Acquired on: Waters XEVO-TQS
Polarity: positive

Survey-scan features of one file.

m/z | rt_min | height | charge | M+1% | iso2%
666.305 | 8.28 | 1.4e7 | - | - | -
710.405 | 8.28 | 1.1e7 | - | - | -
754.312 | 8.28 | 1.0e7 | - | - | -
628.094 | 8.28 | 7.2e6 | - | - | -
578.106 | 8.33 | 2.0e7 | - | - | -
621.886 | 8.33 | 1.7e7 | - | - | -
666.177 | 8.33 | 1.6e7 | - | - | -
710.277 | 8.33 | 1.4e7 | - | - | -
150.360 | 8.33 | 1.1e7 | - | - | -
710.469 | 8.33 | 1.0e7 | - | - | -
666.497 | 8.33 | 8.7e6 | - | - | -
578.938 | 8.33 | 8.0e6 | - | - | -
628.414 | 8.33 | 7.7e6 | - | - | -
534.839 | 8.33 | 7.0e6 | - | - | -
540.407 | 8.33 | 6.9e6 | - | - | -
118.101 | 8.38 | 2.7e7 | - | - | -
117.781 | 8.38 | 2.1e7 | - | - | -
578.042 | 8.38 | 2.0e7 | - | - | -
117.717 | 8.38 | 2.0e7 | - | - | -
533.815 | 8.38 | 1.8e7 | - | - | -
490.163 | 8.38 | 1.7e7 | - | - | -
533.623 | 8.38 | 1.6e7 | - | - | -
710.149 | 8.38 | 1.4e7 | - | - | -
622.334 | 8.38 | 1.4e7 | - | - | -
666.369 | 8.38 | 1.2e7 | - | - | -
754.184 | 8.38 | 1.2e7 | - | - | -
518.325 | 8.38 | 8.1e6 | - | - | -
540.343 | 8.38 | 7.0e6 | - | - | -
651.776 | 8.38 | 6.9e6 | - | - | -
607.677 | 8.38 | 6.9e6 | - | - | -
608.125 | 8.38 | 6.9e6 | - | - | -
121.046 | 8.38 | 6.6e6 | - | - | -
138.775 | 8.38 | 6.5e6 | - | - | -
490.035 | 8.44 | 1.8e7 | - | - | -
534.263 | 8.44 | 1.7e7 | - | - | -
710.021 | 8.44 | 1.5e7 | - | - | -
665.665 | 8.44 | 1.5e7 | - | - | -
534.391 | 8.44 | 1.4e7 | - | - | -
117.589 | 8.44 | 1.4e7 | - | - | -
798.028 | 8.44 | 1.2e7 | - | - | -
753.864 | 8.44 | 1.2e7 | - | - | -
534.519 | 8.44 | 1.0e7 | - | - | -
445.616 | 8.44 | 1.0e7 | - | - | -
584.251 | 8.44 | 9.5e6 | - | - | -
138.903 | 8.44 | 7.1e6 | - | - | -
666.689 | 8.44 | 6.6e6 | - | - | -
534.007 | 8.49 | 1.9e7 | - | - | -
798.092 | 8.49 | 1.1e7 | - | - | -
797.772 | 8.49 | 1.1e7 | - | - | -
534.455 | 8.49 | 1.1e7 | - | - | -
446.448 | 8.49 | 7.1e6 | - | - | -
357.929 | 8.49 | 6.8e6 | - | - | -
622.398 | 8.54 | 1.3e7 | - | - | -
753.800 | 8.54 | 1.2e7 | - | - | -
797.900 | 8.54 | 1.0e7 | - | - | -
584.123 | 8.54 | 9.1e6 | - | - | -
584.059 | 8.54 | 9.1e6 | - | - | -
797.708 | 8.54 | 8.9e6 | - | - | -
710.661 | 8.54 | 8.0e6 | - | - | -
562.041 | 8.54 | 7.9e6 | - | - | -
666.625 | 8.54 | 7.7e6 | - | - | -
518.133 | 8.54 | 7.6e6 | - | - | -
606.333 | 8.54 | 7.5e6 | - | - | -
149.848 | 8.60 | 2.8e7 | - | - | -
150.168 | 8.60 | 2.8e7 | - | - | -
150.232 | 8.60 | 2.7e7 | - | - | -
149.720 | 8.60 | 2.6e7 | - | - | -
622.206 | 8.60 | 1.7e7 | - | - | -
621.694 | 8.60 | 1.7e7 | - | - | -
489.715 | 8.60 | 1.6e7 | - | - | -
445.808 | 8.60 | 1.3e7 | - | - | -
710.341 | 8.60 | 1.3e7 | - | - | -
666.433 | 8.60 | 1.2e7 | - | - | -
710.533 | 8.60 | 8.3e6 | - | - | -
841.807 | 8.60 | 7.7e6 | - | - | -
150.424 | 8.60 | 7.0e6 | - | - | -
622.718 | 8.60 | 6.9e6 | - | - | -
798.732 | 8.60 | 6.6e6 | - | - | -
149.976 | 8.65 | 2.7e7 | - | - | -
489.907 | 8.65 | 1.9e7 | - | - | -
489.779 | 8.65 | 1.8e7 | - | - | -
533.687 | 8.65 | 1.7e7 | - | - | -
490.291 | 8.65 | 1.4e7 | - | - | -
446.128 | 8.65 | 1.4e7 | - | - | -
533.559 | 8.65 | 1.4e7 | - | - | -
446.192 | 8.65 | 1.3e7 | - | - | -
446.000 | 8.65 | 1.3e7 | - | - | -
445.936 | 8.65 | 1.2e7 | - | - | -
577.530 | 8.65 | 1.2e7 | - | - | -
622.590 | 8.65 | 9.2e6 | - | - | -
496.180 | 8.65 | 8.4e6 | - | - | -
446.384 | 8.65 | 8.4e6 | - | - | -
490.547 | 8.65 | 7.8e6 | - | - | -
841.999 | 8.65 | 7.4e6 | - | - | -
577.914 | 8.70 | 2.1e7 | - | - | -
622.078 | 8.70 | 1.7e7 | - | - | -
578.362 | 8.70 | 1.7e7 | - | - | -
753.928 | 8.70 | 1.2e7 | - | - | -
445.744 | 8.70 | 1.2e7 | - | - | -
666.561 | 8.70 | 9.2e6 | - | - | -
445.552 | 8.70 | 9.0e6 | - | - | -
401.644 | 8.70 | 8.4e6 | - | - | -
535.031 | 8.70 | 7.6e6 | - | - | -
627.902 | 8.70 | 7.2e6 | - | - | -
150.104 | 8.75 | 2.9e7 | - | - | -
149.912 | 8.75 | 2.7e7 | - | - | -
149.784 | 8.75 | 2.6e7 | - | - | -
150.296 | 8.75 | 2.1e7 | - | - | -
578.490 | 8.75 | 1.1e7 | - | - | -
578.554 | 8.75 | 8.9e6 | - | - | -
754.440 | 8.75 | 8.6e6 | - | - | -
579.258 | 8.75 | 6.9e6 | - | - | -
628.222 | 8.75 | 6.8e6 | - | - | -
358.057 | 8.75 | 6.8e6 | - | - | -
666.881 | 8.81 | 7.0e6 | - | - | -
358.121 | 8.81 | 6.9e6 | - | - | -
628.350 | 8.81 | 6.6e6 | - | - | -
120.918 | 8.81 | 6.4e6 | - | - | -
149.656 | 8.86 | 2.2e7 | - | - | -
665.729 | 8.86 | 1.6e7 | - | - | -
665.793 | 8.86 | 1.6e7 | - | - | -
797.836 | 8.86 | 1.1e7 | - | - | -
709.573 | 8.86 | 1.0e7 | - | - | -
562.425 | 8.86 | 6.4e6 | - | - | -
622.142 | 8.91 | 1.8e7 | - | - | -
754.376 | 8.91 | 1.0e7 | - | - | -
607.997 | 8.91 | 7.5e6 | - | - | -
563.705 | 8.91 | 6.5e6 | - | - | -
489.843 | 8.96 | 1.7e7 | - | - | -
753.992 | 8.96 | 1.3e7 | - | - | -
149.528 | 8.96 | 1.3e7 | - | - | -
490.419 | 8.96 | 1.2e7 | - | - | -
577.850 | 9.02 | 1.9e7 | - | - | -
578.234 | 9.02 | 1.9e7 | - | - | -
665.473 | 9.02 | 7.5e6 | - | - | -
534.647 | 9.02 | 7.1e6 | - | - | -
359.465 | 9.07 | 1.2e7 | - | - | -
401.580 | 9.07 | 6.5e6 | - | - | -
489.587 | 9.12 | 1.5e7 | - | - | -
750.856 | 9.12 | 7.6e6 | - | - | -
683.843 | 9.28 | 4.5e7 | - | - | -
683.715 | 9.28 | 4.4e7 | - | - | -
683.971 | 9.28 | 4.4e7 | - | - | -
683.587 | 9.28 | 4.0e7 | - | - | -
683.395 | 9.28 | 3.5e7 | - | - | -
684.483 | 9.28 | 3.0e7 | - | - | -
684.675 | 9.28 | 3.0e7 | - | - | -
684.931 | 9.28 | 2.9e7 | - | - | -
684.419 | 9.28 | 2.9e7 | - | - | -
683.331 | 9.28 | 2.8e7 | - | - | -
684.995 | 9.28 | 2.7e7 | - | - | -
685.443 | 9.28 | 2.6e7 | - | - | -
685.123 | 9.28 | 2.5e7 | - | - | -
685.827 | 9.28 | 2.4e7 | - | - | -
686.019 | 9.28 | 2.4e7 | - | - | -
685.379 | 9.28 | 2.4e7 | - | - | -
685.891 | 9.28 | 2.4e7 | - | - | -
685.315 | 9.28 | 2.2e7 | - | - | -
686.211 | 9.28 | 1.4e7 | - | - | -
686.915 | 9.28 | 1.3e7 | - | - | -
686.659 | 9.28 | 1.3e7 | - | - | -
683.203 | 9.28 | 1.3e7 | - | - | -
686.531 | 9.28 | 1.2e7 | - | - | -
686.403 | 9.28 | 1.2e7 | - | - | -
686.851 | 9.28 | 1.1e7 | - | - | -
686.979 | 9.28 | 1.0e7 | - | - | -
686.339 | 9.33 | 1.3e7 | - | - | -
487.795 | 9.33 | 9.4e6 | - | - | -
757.705 | 9.39 | 7.3e7 | - | - | -
757.833 | 9.39 | 7.3e7 | - | - | -
757.897 | 9.39 | 7.1e7 | - | - | -
757.641 | 9.39 | 7.0e7 | - | - | -
757.769 | 9.39 | 7.0e7 | - | - | -
757.577 | 9.39 | 6.5e7 | - | - | -
757.513 | 9.39 | 6.3e7 | - | - | -
758.025 | 9.39 | 6.2e7 | - | - | -
757.961 | 9.39 | 6.0e7 | - | - | -
758.153 | 9.39 | 5.9e7 | - | - | -
758.281 | 9.39 | 5.7e7 | - | - | -
758.089 | 9.39 | 5.6e7 | - | - | -
757.449 | 9.39 | 5.6e7 | - | - | -
758.473 | 9.39 | 5.5e7 | - | - | -
758.537 | 9.39 | 5.3e7 | - | - | -
758.857 | 9.39 | 5.3e7 | - | - | -
758.665 | 9.39 | 5.3e7 | - | - | -
758.217 | 9.39 | 5.2e7 | - | - | -
758.409 | 9.39 | 5.2e7 | - | - | -
758.601 | 9.39 | 5.2e7 | - | - | -
758.729 | 9.39 | 5.1e7 | - | - | -
757.385 | 9.39 | 5.1e7 | - | - | -
758.345 | 9.39 | 5.1e7 | - | - | -
758.793 | 9.39 | 5.1e7 | - | - | -
758.921 | 9.39 | 5.0e7 | - | - | -
758.985 | 9.39 | 4.9e7 | - | - | -
759.049 | 9.39 | 4.8e7 | - | - | -
757.321 | 9.39 | 4.5e7 | - | - | -
759.689 | 9.39 | 4.4e7 | - | - | -
759.817 | 9.39 | 4.4e7 | - | - | -
759.433 | 9.39 | 4.4e7 | - | - | -
759.113 | 9.39 | 4.3e7 | - | - | -
